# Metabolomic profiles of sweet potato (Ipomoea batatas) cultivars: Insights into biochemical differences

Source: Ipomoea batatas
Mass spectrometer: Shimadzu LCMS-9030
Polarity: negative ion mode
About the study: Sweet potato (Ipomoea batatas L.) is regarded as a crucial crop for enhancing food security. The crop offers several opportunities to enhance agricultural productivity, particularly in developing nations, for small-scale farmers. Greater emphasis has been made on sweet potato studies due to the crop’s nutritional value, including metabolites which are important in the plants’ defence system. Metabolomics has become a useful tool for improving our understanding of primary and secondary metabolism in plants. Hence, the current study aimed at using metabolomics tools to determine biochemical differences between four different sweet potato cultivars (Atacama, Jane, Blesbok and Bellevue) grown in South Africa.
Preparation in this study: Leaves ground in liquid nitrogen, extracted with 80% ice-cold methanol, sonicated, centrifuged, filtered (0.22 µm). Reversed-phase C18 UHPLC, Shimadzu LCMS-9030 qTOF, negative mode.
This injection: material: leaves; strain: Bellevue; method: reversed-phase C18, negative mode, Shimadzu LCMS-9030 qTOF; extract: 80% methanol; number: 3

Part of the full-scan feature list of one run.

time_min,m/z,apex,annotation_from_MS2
6.63,115.920,4.3e3,
6.63,560.114,4.1e3,
6.63,559.812,4.1e3,
6.64,560.031,4.0e3,
6.64,560.476,5.4e3,
6.64,130.944,4.3e3,
6.65,502.295,4.6e3,
6.66,715.353,6.6e3,
6.67,724.386,4.5e4,
6.67,791.371,6.9e3,
6.67,714.357,6.2e3,
6.67,677.377,1.6e4,
6.67,795.313,6.7e3,
6.67,723.545,4.8e3,
6.68,809.329,9.4e3,
6.71,645.258,1.9e4,
6.73,529.303,1.0e4,C27H45O10-
6.74,577.137,3.4e4,
6.74,578.960,5.3e3,
6.74,578.702,4.6e3,
6.74,579.127,4.5e3,
6.75,579.392,4.0e3,
6.76,579.021,4.9e3,
6.76,578.110,9.5e3,
6.76,577.746,5.8e3,
6.76,577.999,7.5e3,
6.77,577.691,7.2e3,
6.77,577.866,7.1e3,
6.77,577.920,6.5e3,
6.77,578.823,5.6e3,
6.77,577.657,5.6e3,
6.77,578.934,4.9e3,
6.77,577.973,6.4e3,
6.77,577.486,7.1e3,
6.77,693.200,7.1e3,
6.77,578.051,6.9e3,
6.77,578.620,4.0e3,
6.78,577.271,6.0e5,
6.78,677.196,1.6e4,
6.78,577.807,7.4e3,
6.78,578.195,7.2e3,
6.78,578.733,4.3e3,
6.78,594.278,2.9e4,
6.78,578.166,1.0e4,
6.78,578.990,5.1e3,
6.78,577.545,5.0e3,
6.78,578.506,4.8e3,
6.78,579.418,4.7e3,
6.78,578.790,4.4e3,
6.78,578.590,4.3e3,
6.78,577.516,4.2e3,
6.79,577.579,6.8e3,
6.79,579.054,4.7e3,
6.79,580.274,3.1e4,
6.79,579.159,6.2e3,
6.79,577.716,5.0e3,
6.79,577.839,9.9e3,
6.79,577.620,7.3e3,
6.79,578.221,6.4e3,
6.80,578.904,5.0e3,
6.80,579.392,4.0e3,
6.80,593.275,9.1e4,LPI 18:3; C27H47O12P [M-H]-
6.80,577.776,7.1e3,
6.80,581.276,6.6e3,
6.80,578.080,8.1e3,
6.85,577.546,4.4e3,
6.86,578.423,6.3e3,
6.86,579.834,4.2e3,
6.86,699.383,1.8e4,
6.87,476.278,1.1e4,LPE 18:2; C23H44NO7P [M-H]-
6.87,577.711,6.1e3,
6.88,577.842,4.5e3,
6.89,578.394,4.4e3,
6.91,577.139,4.6e4,
6.91,578.989,4.3e3,
6.91,574.189,7.4e3,
6.92,505.304,6.8e3,
6.93,474.264,3.7e4,
6.94,561.329,5.7e4,
6.94,551.301,7.2e3,
6.96,554.274,4.1e3,
7.00,593.275,1.1e5,
7.00,577.147,2.1e4,
7.00,505.258,7.5e3,LPG 18:3; C24H43O9P [M-H]-
7.00,661.263,4.3e3,
7.03,593.422,5.1e3,
7.03,725.398,8.4e3,
7.04,504.311,4.5e3,
7.04,431.221,4.1e4,
7.06,443.221,3.6e4,C22H36O7P-
7.06,553.270,1.1e4,C25H45O11S-
7.07,577.416,4.0e3,
7.09,505.304,7.8e3,
7.09,564.332,2.8e4,LPC 18:2; C26H50NO7P [M+HCOO]-
7.12,537.329,8.3e3,
7.12,521.273,4.0e3,
7.14,520.270,1.3e4,C24H43NO9P-
7.16,563.345,7.2e3,
7.20,579.165,8.1e3,
7.23,579.286,2.3e5,
7.25,595.290,1.9e5,LPI 18:2; C27H49O12P [M-H]-
7.28,663.278,1.0e4,
7.28,311.169,1.6e4,C17H27O3S-
7.28,579.141,4.9e3,
7.29,115.920,4.6e3,
7.29,579.162,1.0e4,
7.30,595.437,5.5e3,
7.30,377.143,2.0e4,
7.30,421.228,6.3e3,
7.30,396.117,5.4e3,
7.31,580.433,4.5e3,
7.31,277.218,1.1e4,
7.31,638.366,8.5e3,
7.32,582.289,6.5e3,
7.32,809.500,5.6e3,
7.32,425.149,5.1e3,
7.32,647.273,1.3e4,
7.33,579.184,4.8e3,
7.33,819.529,1.8e4,
7.34,439.247,4.4e3,
7.34,445.365,5.1e3,
7.35,544.267,4.0e3,
7.36,579.432,4.8e3,
7.36,476.279,1.1e5,C23H43NO7P-
7.37,433.237,4.2e4,
7.37,595.435,4.6e3,
7.37,507.274,8.0e3,
7.38,478.285,5.5e3,
7.38,434.240,1.0e4,
7.39,564.137,4.9e3,
7.39,576.205,8.0e3,
7.40,879.482,6.4e3,
7.41,913.464,1.1e4,
7.41,579.425,4.2e3,
7.42,445.880,5.0e3,
7.42,445.456,4.7e3,
7.42,446.200,4.5e3,
7.43,914.467,5.8e3,
7.43,446.023,4.2e3,
7.43,445.510,5.7e3,
7.43,446.373,5.1e3,
7.43,445.786,6.2e3,
7.44,445.806,4.6e3,
7.44,445.998,4.5e3,
7.44,445.237,5.7e5,C22H38O7P-
7.44,891.482,3.0e4,C44H77O14P2-
7.44,277.154,1.8e4,
7.44,448.246,6.7e3,
7.45,445.853,3.9e3,
7.45,545.163,6.6e4,
7.45,447.243,4.5e4,
7.45,581.184,6.6e3,
7.45,445.654,4.2e3,
7.46,445.833,5.8e3,
7.46,445.925,4.9e3,
7.47,547.166,8.0e3,
7.49,555.286,3.4e5,
7.51,571.290,7.6e3,LPI 16:0; C25H49O12P [M-H]-
7.52,556.431,3.9e3,
7.53,555.163,1.4e4,
7.54,635.253,6.3e3,
7.54,555.192,5.2e3,
7.55,407.221,7.6e3,
7.59,513.225,1.7e4,C23H39NaO9P-
7.62,325.185,1.7e4,
7.63,556.428,4.5e3,
7.64,555.180,8.1e3,
7.65,481.258,1.4e5,
7.65,409.237,6.1e3,
7.66,555.165,8.7e3,
7.66,623.273,6.5e3,
7.66,549.246,4.2e3,
7.69,452.279,6.2e3,C21H43NO7P-
7.70,445.385,5.7e3,
7.71,683.467,4.1e3,C38H69O8P [M-H]-
7.71,551.261,4.6e3,
7.72,583.199,7.1e3,
7.72,483.274,1.6e5,
7.72,571.290,5.9e3,LPI 16:0; C25H49O12P [M-H]-
7.73,555.429,5.5e3,
7.73,581.302,1.7e5,
7.73,555.163,5.0e3,
7.73,584.305,4.6e3,
7.74,598.310,4.8e3,
7.75,583.304,1.9e4,
7.75,582.187,4.4e3,
7.75,597.306,1.5e4,LPI 18:1; C27H51O12P [M-H]-
7.76,649.289,4.4e3,
7.78,547.305,5.4e4,
7.79,483.406,4.3e3,
7.83,545.183,5.7e3,
7.84,280.173,4.6e3,
7.85,447.776,5.7e3,
7.85,447.672,5.6e3,
7.87,547.178,7.2e4,
7.87,448.164,4.6e3,
7.87,421.359,4.1e3,
7.87,447.557,8.0e3,
7.87,448.140,5.4e3,
7.87,447.593,5.2e3,
7.88,280.173,4.6e3,
7.88,549.181,8.9e3,
7.89,447.749,7.6e3,
7.89,447.824,7.0e3,
7.89,280.169,5.7e3,
7.90,897.520,8.6e3,
7.91,448.256,3.1e5,
7.91,918.499,9.0e3,
7.91,447.698,7.5e3,
7.91,448.041,5.7e3,
7.91,895.513,5.5e4,
7.92,279.169,2.6e4,
7.92,448.741,4.2e3,
7.92,545.230,4.1e3,
7.92,447.253,6.2e5,
7.92,548.181,2.6e4,
7.92,917.496,1.8e4,
7.92,450.263,8.2e3,
7.92,447.558,8.1e3,
7.92,447.803,7.2e3,
7.92,447.851,6.8e3,
7.92,447.966,5.6e3,
7.92,448.691,4.3e3,
7.92,447.919,5.3e3,
7.92,447.991,4.5e3,
7.93,279.233,1.4e4,
7.93,448.013,6.6e3,
7.93,448.766,4.5e3,
7.94,448.717,4.1e3,
7.96,478.295,9.5e3,C23H45NO7P-
7.97,959.598,6.4e3,
7.99,448.140,4.0e3,
7.99,619.258,4.5e3,
8.04,869.498,2.0e4,
8.04,339.201,2.6e4,
8.04,448.013,4.6e3,
8.05,447.194,4.1e3,
8.05,435.253,4.1e3,
8.06,566.152,6.2e3,
8.06,447.466,4.2e3,
8.08,515.240,1.6e4,
8.10,443.248,1.2e4,
8.10,461.268,4.3e3,
8.12,447.745,4.3e3,
8.13,892.483,4.2e3,
8.13,521.163,1.9e4,
8.14,843.482,5.4e3,
8.15,891.480,9.2e3,
8.15,522.165,6.9e3,
8.16,422.240,7.5e4,
8.16,591.263,1.4e4,
8.17,421.237,3.3e5,C20H38O7P-
8.17,279.167,8.4e3,
8.20,403.286,5.8e3,C25H39O4-
8.21,279.170,6.4e3,
8.25,489.225,8.6e3,
8.25,448.379,4.0e3,
8.27,447.402,5.4e3,
8.30,423.398,4.6e3,
8.32,845.498,4.0e3,
8.32,255.174,8.1e3,
8.32,424.382,4.1e3,
8.33,871.511,4.9e3,
8.34,447.386,4.1e3,
8.34,523.178,1.5e4,
8.36,524.181,5.4e3,
8.36,421.360,5.0e3,
8.36,423.253,4.6e5,C20H40O7P-
8.37,848.517,4.7e3,
8.38,424.256,1.3e5,
8.38,847.513,9.8e3,C40H81O14P2-
8.39,255.173,1.1e4,
8.39,423.412,4.7e3,
8.39,870.499,4.7e3,
8.41,255.233,5.4e3,
8.42,423.387,6.0e3,
8.43,473.269,4.2e3,
8.48,872.522,7.1e3,
8.49,786.576,5.4e3,C43H80NO11-
8.49,255.175,7.7e3,
8.53,423.399,6.6e3,
8.58,491.240,2.0e4,
8.64,423.396,7.0e3,
8.65,873.526,5.3e3,
8.66,895.511,4.3e3,
8.69,449.268,2.3e5,C22H42O7P-
8.70,517.256,1.1e4,C23H43NaO9P-
8.88,409.312,1.2e4,
8.89,410.315,4.2e3,
8.96,605.278,5.5e3,
9.00,473.284,1.9e4,
9.02,474.287,6.0e3,
9.03,431.318,1.9e4,
9.07,815.501,8.1e3,
9.08,515.279,4.4e3,
9.14,816.504,4.2e3,
9.15,475.284,1.4e4,
9.20,457.333,7.5e3,
9.23,709.483,7.5e3,*OCC(COP(=O)(O)OC)O* with * = 2 chains; 36:4 in total; C40H71O8P [M-H]-
9.28,736.494,4.6e3,C41H72NO8P [M-H]-
9.32,619.423,4.8e3,
9.42,355.322,8.4e3,
9.46,707.467,6.0e3,C40H68O8P-
9.57,607.423,4.3e3,
10.03,622.442,5.3e3,
10.03,611.410,6.4e3,
10.04,621.439,1.2e4,
10.11,477.300,7.6e3,
10.12,982.776,4.4e3,
10.14,935.576,1.6e4,
10.14,981.582,1.1e5,
10.14,971.553,2.7e4,
10.16,936.580,9.2e3,
10.17,451.284,8.5e3,
10.18,982.776,4.0e3,
10.21,585.330,5.1e3,
10.34,712.539,2.0e4,C40H74NO9-
10.34,758.544,4.8e4,C41H76NO11-
10.34,748.516,2.7e4,C40H75NO9 [M+Cl]-
10.35,844.491,1.9e4,
10.35,826.532,4.2e3,
10.36,846.495,4.4e3,
10.43,831.505,4.6e3,
10.80,833.520,4.8e3,C43H79O13P [M-H]-
10.81,686.487,6.2e3,
10.92,685.483,1.3e4,C38H70O8P-
11.05,983.598,1.2e4,
11.06,984.601,6.6e3,
11.78,336.859,4.8e3,
11.78,190.928,7.8e3,
11.78,146.938,5.5e3,
11.82,308.864,6.3e3,
